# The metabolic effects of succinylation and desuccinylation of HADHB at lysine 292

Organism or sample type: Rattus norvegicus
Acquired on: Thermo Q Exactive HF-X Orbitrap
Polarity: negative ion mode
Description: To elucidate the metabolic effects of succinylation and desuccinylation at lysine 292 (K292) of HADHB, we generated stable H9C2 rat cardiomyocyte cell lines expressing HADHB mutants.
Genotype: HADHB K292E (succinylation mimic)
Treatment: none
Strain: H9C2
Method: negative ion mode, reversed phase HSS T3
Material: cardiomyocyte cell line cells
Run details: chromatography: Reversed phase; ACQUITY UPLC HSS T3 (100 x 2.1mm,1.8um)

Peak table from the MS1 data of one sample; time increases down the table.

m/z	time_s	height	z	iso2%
88.0393	28	4.0e6	1	-
89.9948	31	9.4e5	-	-
456.6864	35	9.8e5	-	-
176.9804	35	6.6e5	-	-
83.0239	35	3.8e6	-	-
88.0393	35	3.7e6	-	-
178.9713	36	5.3e6	-	-
314.9789	36	2.7e6	-	-
198.9745	36	1.8e6	-	-
283.0275	36	1.1e6	-	-
478.9849	37	4.6e6	-	-
171.0263	37	3.4e6	-	-
526.9881	37	2.5e6	-	-
396.9807	37	2.2e6	-	-
444.9827	37	2.2e6	-	-
560.9849	37	1.7e6	-	-
447.0343	37	1.5e6	-	-
365.0306	37	1.4e6	-	-
143.9902	37	1.4e6	-	-
157.0112	37	1.4e6	-	-
154.9947	37	9.5e5	-	-
772.9971	38	1.6e6	-	-
838.0468	38	4.4e6	-	-
373.0092	38	3.2e6	-	-
455.0144	38	2.3e6	-	-
961.5485	38	2.2e6	2	-
96.7552	38	1.9e6	-	-
88.5600	38	1.3e6	-	-
155.0316	38	1.2e6	-	-
756.0370	39	5.8e6	-	-
813.0163	39	4.8e6	-	-
895.0151	39	3.3e6	-	-
127.9951	39	2.5e6	-	-
145.0973	39	2.4e6	-	-
79.4484	39	2.2e6	-	-
76.2573	39	1.4e6	-	-
117.2602	39	1.2e6	-	-
137.7570	39	1.1e6	-	-
227.1011	40	2.1e6	-	-
238.8621	43	3.7e6	-	-
452.7566	43	3.3e6	-	-
310.7978	43	2.1e6	-	-
368.7535	44	5.5e6	-	-
514.6442	44	5.2e6	-	-
94.9295	44	4.4e6	-	-
286.8189	44	4.3e6	-	-
494.6524	44	3.7e6	-	-
513.6491	44	3.6e6	-	-
334.7950	44	3.2e6	-	-
308.8003	44	2.5e6	-	-
516.6427	44	2.3e6	-	-
477.6834	44	2.3e6	-	-
189.9880	44	1.7e6	-	-
228.8599	44	1.6e6	-	-
288.7688	44	5.9e6	-	-
168.8569	44	5.9e6	-	-
485.6653	44	5.9e6	-	-
602.5877	44	5.9e6	-	-
166.8595	44	5.7e6	-	-
308.8181	44	5.7e6	-	-
156.8770	44	5.7e6	-	-
332.7490	44	5.7e6	-	-
398.7276	44	5.6e6	-	-
812.3928	44	5.5e6	-	-
810.3959	44	5.3e6	-	-
228.8123	44	5.1e6	-	-
346.7270	44	4.9e6	-	-
644.5728	44	4.6e6	-	-
506.6235	44	4.5e6	-	-
796.4198	44	4.4e6	-	-
522.6384	44	4.2e6	-	-
662.5400	44	3.9e6	-	-
618.5500	44	3.9e6	-	-
495.6511	44	3.9e6	-	-
456.6862	44	3.8e6	-	-
573.6033	44	3.7e6	-	-
390.7093	44	3.6e6	-	-
112.8951	44	3.3e6	-	-
366.7775	44	3.3e6	-	-
566.5820	44	3.2e6	-	-
369.7475	44	3.0e6	-	-
356.7767	44	2.5e6	-	-
230.8104	44	2.5e6	-	-
464.6413	44	2.4e6	-	-
398.6955	44	2.4e6	-	-
455.6873	44	2.3e6	-	-
400.7210	44	2.2e6	-	-
522.6833	44	2.1e6	-	-
170.8542	44	2.0e6	-	-
227.9822	44	1.9e6	-	-
472.6567	44	1.9e6	-	-
276.8352	44	1.5e6	-	-
404.7341	45	6.0e6	-	-
466.7234	45	5.9e6	-	-
426.7099	45	5.5e6	-	-
794.4243	45	5.4e6	-	-
274.7923	45	5.4e6	-	-
792.4247	45	5.1e6	-	-
472.6941	45	5.0e6	-	-
448.6692	45	4.9e6	-	-
408.7665	45	4.9e6	-	-
524.6783	45	4.7e6	-	-
542.6333	45	4.5e6	-	-
462.6424	45	4.4e6	-	-
523.6336	45	4.3e6	-	-
498.6400	45	4.1e6	-	-
427.7064	45	4.1e6	-	-
545.6243	45	4.0e6	-	-
288.8161	45	3.9e6	-	-
405.7173	45	3.5e6	-	-
364.7799	45	3.5e6	-	-
818.4567	45	3.3e6	-	-
456.6548	45	3.2e6	-	-
404.6859	45	3.2e6	-	-
457.6846	45	3.2e6	-	-
396.7322	45	3.1e6	-	-
718.5059	45	2.9e6	-	-
407.7130	45	2.9e6	-	-
808.3952	45	2.8e6	-	-
410.9657	45	2.7e6	-	-
366.7565	45	2.7e6	-	-
778.4592	45	2.5e6	-	-
412.9629	45	2.3e6	-	-
168.0266	45	2.2e6	-	-
435.6942	45	2.0e6	-	-
438.7201	45	1.9e6	-	-
355.0037	45	1.9e6	-	-
154.0611	45	1.9e6	-	-
241.9214	45	1.7e6	-	-
285.9417	45	1.6e6	-	-
446.7161	46	5.7e6	-	-
397.7300	46	5.5e6	-	-
556.5951	46	5.0e6	-	-
406.7308	46	4.9e6	-	-
392.7542	46	4.9e6	-	-
346.7734	46	4.7e6	-	-
428.7053	46	4.5e6	-	-
702.5364	46	4.0e6	-	-
402.7375	46	3.9e6	-	-
353.0087	46	3.8e6	-	-
216.8806	46	3.8e6	-	-
344.7772	46	3.4e6	-	-
564.6253	46	3.3e6	-	-
399.7261	46	3.2e6	-	-
493.6512	46	3.2e6	-	-
515.6419	46	3.0e6	-	-
516.6049	46	3.0e6	-	-
497.6790	46	2.4e6	-	-
283.9440	46	2.4e6	-	-
425.7108	46	2.3e6	-	-
119.9459	46	2.3e6	-	-
348.7716	46	2.3e6	-	-
464.6886	46	2.2e6	-	-
174.0876	46	1.9e6	-	-
424.7138	46	1.7e6	-	-
429.7021	46	1.7e6	-	-
420.1081	46	5.7e6	-	-
225.9853	46	5.1e6	-	-
206.0011	46	4.5e6	-	-
448.7137	46	4.1e6	-	-
444.7204	46	2.4e6	-	-
239.9245	46	2.0e6	-	-
297.8819	46	1.8e6	-	-
343.9003	46	1.7e6	-	-
474.7375	46	1.7e6	-	-
92.6923	46	1.5e6	-	-
611.1445	47	4.6e6	-	-
134.0461	47	3.3e6	-	-
386.0154	47	3.1e6	-	-
368.7764	47	2.3e6	-	-
480.6964	47	2.2e6	-	-
482.6958	47	2.1e6	-	-
185.9928	48	5.5e6	-	-
328.0584	48	5.4e6	-	-
294.8885	48	4.8e6	-	-
406.7628	48	4.3e6	-	-
430.8099	48	4.1e6	-	-
374.8291	48	4.0e6	-	-
488.7659	48	3.4e6	-	-
296.8384	48	3.3e6	-	-
548.7230	48	3.3e6	-	-
624.6474	48	2.1e6	-	-
174.0293	48	2.0e6	-	-
566.6834	48	2.0e6	-	-
538.6591	48	1.7e6	-	-
434.7833	48	1.6e6	-	-
447.7057	48	1.2e6	-	-
252.8564	48	1.1e6	-	-
316.8716	49	5.9e6	-	-
408.7629	49	5.0e6	-	-
490.7648	49	5.0e6	-	-
137.1301	49	5.0e6	-	-
376.8256	49	4.4e6	-	-
398.8947	49	4.1e6	-	-
151.0615	49	3.7e6	-	-
456.8510	49	3.6e6	-	-
376.8470	49	2.9e6	-	-
330.8654	49	2.8e6	-	-
260.9107	49	2.8e6	-	-
168.0445	49	2.5e6	-	-
